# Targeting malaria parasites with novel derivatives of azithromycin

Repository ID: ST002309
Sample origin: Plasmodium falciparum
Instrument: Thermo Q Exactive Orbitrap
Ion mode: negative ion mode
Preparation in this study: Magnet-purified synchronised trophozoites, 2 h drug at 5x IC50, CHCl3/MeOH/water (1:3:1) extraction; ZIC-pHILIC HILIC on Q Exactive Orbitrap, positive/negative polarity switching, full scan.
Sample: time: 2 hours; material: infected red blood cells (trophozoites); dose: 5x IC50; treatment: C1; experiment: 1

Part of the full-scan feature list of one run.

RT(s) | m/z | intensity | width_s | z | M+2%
958 | 152.927 | 1.2e5 | 11 | - | -
958 | 523.999 | 1.1e5 | 12 | - | -
959 | 775.475 | 1.9e5 | 19 | - | -
959 | 236.903 | 1.4e5 | 8 | - | -
959 | 281.249 | 6.3e4 | 18 | - | -
960 | 978.764 | 2.6e5 | 10 | - | -
960 | 724.787 | 1.5e5 | 5 | - | -
960 | 237.091 | 1.4e5 | 9 | - | -
960 | 647.283 | 1.4e5 | 5 | - | -
961 | 588.858 | 2.7e5 | 10 | - | -
961 | 528.833 | 2.6e5 | 19 | - | -
961 | 626.811 | 2.4e5 | 22 | - | -
961 | 176.957 | 2.3e5 | 14 | - | -
961 | 177.092 | 2.2e5 | 123 | - | -
962 | 472.942 | 2.0e5 | 9 | - | -
962 | 246.073 | 1.7e5 | 8 | - | -
963 | 158.025 | 2.9e5 | 9 | - | -
963 | 308.057 | 2.6e5 | 16 | - | -
963 | 938.287 | 2.6e5 | 6 | - | -
963 | 706.813 | 2.2e5 | 13 | - | -
963 | 334.880 | 2.1e5 | 28 | - | -
963 | 198.918 | 2.1e5 | 13 | - | -
963 | 1095.718 | 1.9e5 | 6 | - | -
963 | 197.022 | 1.0e5 | 11 | - | -
963 | 374.966 | 9.4e4 | 13 | - | -
963 | 804.790 | 7.1e4 | 21 | - | -
963 | 997.738 | 6.8e4 | 12 | - | -
963 | 312.869 | 5.6e4 | 19 | - | -
964 | 742.333 | 2.7e5 | 11 | - | -
964 | 344.050 | 1.7e5 | 8 | - | -
964 | 987.275 | 1.7e5 | 12 | - | -
964 | 132.946 | 1.2e5 | 11 | - | -
964 | 513.012 | 8.6e4 | 5 | - | -
964 | 97.726 | 7.1e4 | 12 | - | -
965 | 454.976 | 1.5e5 | 9 | - | -
966 | 703.810 | 2.7e5 | 16 | - | -
966 | 673.800 | 2.5e5 | 15 | - | -
966 | 256.237 | 1.4e5 | 17 | - | -
966 | 523.999 | 6.6e4 | 7 | - | -
967 | 234.900 | 2.7e5 | 26 | - | -
